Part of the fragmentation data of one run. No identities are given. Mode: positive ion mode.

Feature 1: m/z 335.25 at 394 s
* 163.1936 2%
* 179.1959 3%
* 181.1071 2%
* 193.1952 2%
* 207.2050 16%
* 209.0699 5%
* 221.1606 2%
* 233.1600 6%
* 235.2332 1%
* 245.1645 4%
* 247.1915 10%
* 249.1947 1%
* 251.2371 2%
* 253.1340 3%
* 258.2341 3%
* 259.1670 3%
* 261.2694 4%
* 263.0818 6%
* 271.0717 2%
* 273.2296 3%
* 275.2104 17%
* 276.9397 54%
* 279.2045 6%
* 289.0115 7%
* 291.0343 100%
* 292.1649 4%
* 297.2138 3%
* 299.2241 18%
* 303.1735 81%
* 304.2305 1%
* 305.3322 5%
* 307.2976 2%
* 317.3022 49%
* 318.3055 3%
* 325.6672 1%
* 326.3757 3%

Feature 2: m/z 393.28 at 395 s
* 125.9818 2%
* 169.0029 2%
* 181.1168 2%
* 247.1824 4%
* 249.2197 4%
* 261.3054 3%
* 263.0558 3%
* 265.2677 21%
* 267.2283 2%
* 279.3378 2%
* 281.3381 4%
* 287.1803 3%
* 290.3434 14%
* 303.2170 6%
* 305.1878 7%
* 307.2734 4%
* 311.2995 5%
* 317.2668 5%
* 318.6538 7%
* 319.3467 11%
* 320.1334 2%
* 323.2009 3%
* 329.1227 3%
* 331.2188 10%
* 333.1903 26%
* 335.1970 20%
* 337.1956 3%
* 347.2040 2%
* 348.9734 44%
* 349.9819 4%
* 357.2815 11%
* 361.2405 100%
* 362.4375 3%
* 375.2399 51%
* 376.4178 5%
* 378.6897 4%

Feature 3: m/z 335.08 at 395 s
* 195.0822 3%
* 197.1466 2%
* 205.2277 2%
* 207.1729 13%
* 209.1239 3%
* 219.0793 3%
* 225.2682 3%
* 233.2469 3%
* 247.1647 12%
* 251.1569 3%
* 253.2095 2%
* 259.1322 2%
* 260.2472 3%
* 261.2462 10%
* 263.1149 8%
* 267.2975 2%
* 271.1690 3%
* 273.0762 4%
* 275.1407 18%
* 277.0853 63%
* 278.3173 2%
* 285.2806 5%
* 288.2540 3%
* 289.2976 5%
* 290.9388 100%
* 292.2123 6%
* 296.8452 4%
* 299.1803 20%
* 302.2551 14%
* 303.1788 90%
* 305.0460 4%
* 307.2375 5%
* 316.2936 10%
* 317.2659 28%
* 318.0488 4%
* 320.8324 3%

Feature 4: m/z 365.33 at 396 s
* 185.1112 58%
* 203.0846 100%
* 204.0375 3%
* 223.0750 6%
* 237.1549 28%
* 238.1924 4%
* 241.1997 3%
* 249.1879 5%
* 262.2782 44%
* 263.3056 4%
* 264.2633 5%
* 277.1699 11%
* 279.3423 3%
* 280.3264 3%
* 289.2619 4%
* 291.3082 24%
* 293.3164 7%
* 301.1886 7%
* 303.0527 7%
* 305.2699 68%
* 306.1567 3%
* 307.2708 49%
* 309.2022 5%
* 319.3513 7%
* 321.2642 44%
* 322.2719 4%
* 327.2206 8%
* 329.0455 15%
* 329.6952 5%
* 333.2807 81%
* 334.2022 17%
* 335.4008 6%
* 336.2848 4%
* 337.1804 3%
* 347.2519 86%
* 348.3329 12%

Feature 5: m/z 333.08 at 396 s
* 151.0263 1%
* 163.0101 1%
* 178.9056 1%
* 193.0676 1%
* 194.9740 1%
* 201.0876 2%
* 207.1448 2%
* 233.0968 2%
* 241.2696 2%
* 245.0807 2%
* 248.1509 5%
* 255.9117 1%
* 257.2350 1%
* 259.1995 5%
* 261.2841 3%
* 263.2221 2%
* 271.2043 1%
* 273.2829 6%
* 274.9588 62%
* 276.1358 6%
* 277.2505 8%
* 283.3133 5%
* 289.0121 100%
* 295.2714 4%
* 297.0149 10%
* 297.8796 1%
* 300.7009 12%
* 301.3265 32%
* 302.1343 3%
* 303.3500 5%
* 305.1552 4%
* 305.8026 1%
* 315.1933 10%
* 316.3192 4%
* 318.2645 2%
* 323.2986 3%

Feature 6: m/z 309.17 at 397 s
* 107.1273 1%
* 155.0536 2%
* 163.1837 1%
* 169.1949 2%
* 179.1912 2%
* 181.0888 1%
* 194.1294 1%
* 207.0489 6%
* 209.1278 4%
* 219.2294 1%
* 221.2318 5%
* 223.0512 3%
* 227.2052 1%
* 233.1211 4%
* 235.1650 8%
* 245.2218 6%
* 247.2735 3%
* 249.1667 27%
* 251.2539 9%
* 253.1415 5%
* 258.9929 3%
* 261.2558 1%
* 265.2075 20%
* 271.2280 1%
* 273.2020 13%
* 276.1637 2%
* 277.2333 100%
* 279.1825 2%
* 281.2948 4%
* 291.2219 22%

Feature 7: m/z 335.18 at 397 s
* 125.0586 2%
* 165.0834 2%
* 183.0546 1%
* 184.1471 2%
* 201.1858 2%
* 205.0926 2%
* 207.0852 21%
* 217.2769 2%
* 223.2654 2%
* 225.2266 1%
* 233.2173 2%
* 235.2378 5%
* 245.2435 3%
* 249.2435 1%
* 253.2396 8%
* 259.0419 6%
* 261.1790 7%
* 263.2171 3%
* 264.8524 2%
* 273.1189 4%
* 275.0833 13%
* 276.9630 60%
* 281.3380 2%
* 285.2964 3%
* 289.3545 2%
* 291.0162 100%
* 292.3276 3%
* 297.2253 2%
* 299.1771 16%
* 301.2564 2%
* 303.2290 83%
* 304.2252 3%
* 307.3158 10%
* 309.8214 1%
* 317.1517 23%
* 318.2354 2%

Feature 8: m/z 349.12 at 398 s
* 125.0920 3%
* 135.0552 24%
* 190.2398 2%
* 192.8923 2%
* 208.9241 3%
* 217.1409 4%
* 221.2099 100%
* 223.0991 3%
* 229.1573 3%
* 231.1325 4%
* 236.2541 2%
* 247.0456 9%
* 249.1951 2%
* 261.2487 5%
* 265.1373 3%
* 273.0787 10%
* 275.1605 9%
* 277.1401 5%
* 279.2510 4%
* 287.1351 16%
* 289.2581 19%
* 291.0704 14%
* 293.2604 4%
* 298.9522 7%
* 303.1724 4%
* 304.6873 17%
* 305.3622 11%
* 307.2456 3%
* 311.0240 10%
* 313.0638 15%
* 316.1641 3%
* 317.1531 85%
* 319.1955 12%
* 321.0263 4%
* 331.1991 51%
* 332.1188 3%

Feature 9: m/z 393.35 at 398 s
* 126.0565 5%
* 233.0113 4%
* 235.2178 4%
* 247.1920 8%
* 251.2455 5%
* 253.2470 5%
* 259.2486 4%
* 263.1729 5%
* 265.2308 25%
* 273.1342 3%
* 275.2164 6%
* 277.1985 8%
* 279.1644 4%
* 280.9318 8%
* 291.2857 7%
* 293.1966 8%
* 305.2965 8%
* 317.1679 13%
* 319.1623 13%
* 329.2372 6%
* 331.2014 7%
* 333.3321 16%
* 335.1931 57%
* 343.1528 4%
* 347.1896 5%
* 349.1226 87%
* 350.2238 5%
* 355.3973 5%
* 357.2894 18%
* 360.7789 19%
* 361.3872 100%
* 362.4202 15%
* 365.3366 6%
* 375.3401 67%
* 376.1439 9%
* 378.0875 6%

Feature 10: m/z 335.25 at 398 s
* 137.0526 2%
* 147.1707 2%
* 164.9012 2%
* 167.0714 1%
* 181.1229 1%
* 191.1058 4%
* 192.0850 2%
* 193.1097 4%
* 205.1996 2%
* 207.0967 27%
* 208.1325 2%
* 219.2217 3%
* 220.0857 2%
* 231.1990 2%
* 233.2303 2%
* 235.1873 7%
* 249.0516 3%
* 250.2056 3%
* 253.2130 4%
* 259.1522 2%
* 261.2509 11%
* 263.2908 5%
* 272.9895 7%
* 275.1548 11%
* 277.0846 62%
* 279.0995 6%
* 285.1128 2%
* 289.3543 2%
* 291.0530 91%
* 297.2191 6%
* 299.2098 15%
* 303.2014 100%
* 311.7832 1%
* 317.1907 35%
* 318.2549 3%
* 325.8651 3%

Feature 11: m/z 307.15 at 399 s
* 137.1239 4%
* 138.1160 2%
* 138.9202 2%
* 149.1495 3%
* 163.1128 3%
* 166.1474 2%
* 167.0572 3%
* 169.1903 3%
* 191.1394 2%
* 193.2434 2%
* 194.2002 6%
* 205.1217 3%
* 208.0716 2%
* 219.2255 3%
* 225.2744 2%
* 231.1526 3%
* 233.1855 13%
* 235.2475 3%
* 235.9835 2%
* 239.0550 9%
* 243.1498 8%
* 245.2639 11%
* 247.2092 20%
* 249.0776 22%
* 253.1586 2%
* 257.7979 2%
* 261.1233 7%
* 263.1302 46%
* 265.1429 3%
* 269.2815 3%
* 271.2897 13%
* 275.1508 100%
* 279.1410 8%
* 289.2874 38%
* 290.2113 3%
* 305.1013 3%

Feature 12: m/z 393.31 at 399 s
* 164.9930 4%
* 180.8388 2%
* 195.0443 2%
* 202.1543 2%
* 221.1784 3%
* 237.1133 2%
* 259.1375 2%
* 265.1830 16%
* 274.1534 3%
* 289.2144 3%
* 290.3436 20%
* 303.0663 4%
* 305.1987 13%
* 310.8516 3%
* 317.3008 4%
* 319.2625 9%
* 321.2476 3%
* 329.1606 4%
* 331.2452 22%
* 333.2278 16%
* 335.1239 48%
* 337.0074 4%
* 343.3151 3%
* 347.2872 5%
* 349.0431 55%
* 349.8775 6%
* 355.1943 4%
* 357.2730 24%
* 359.9147 4%
* 361.3030 100%
* 362.4057 5%
* 363.3972 4%
* 365.2378 3%
* 375.2244 47%
* 376.3582 10%
* 377.2598 2%

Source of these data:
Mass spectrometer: LTQ XL
Study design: Solid-phase extracts of marine dissolved organic matter from seawater collected at a pier were analysed by mass spectrometry. The runs are test injections of the extracts plus a methanol blank, with no experimental comparison.
Run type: blank
Method: LTQ XL
Project: SIO Pierwater Marine DOM extract by PPL Resin
Tags: Marine DOM
MassIVE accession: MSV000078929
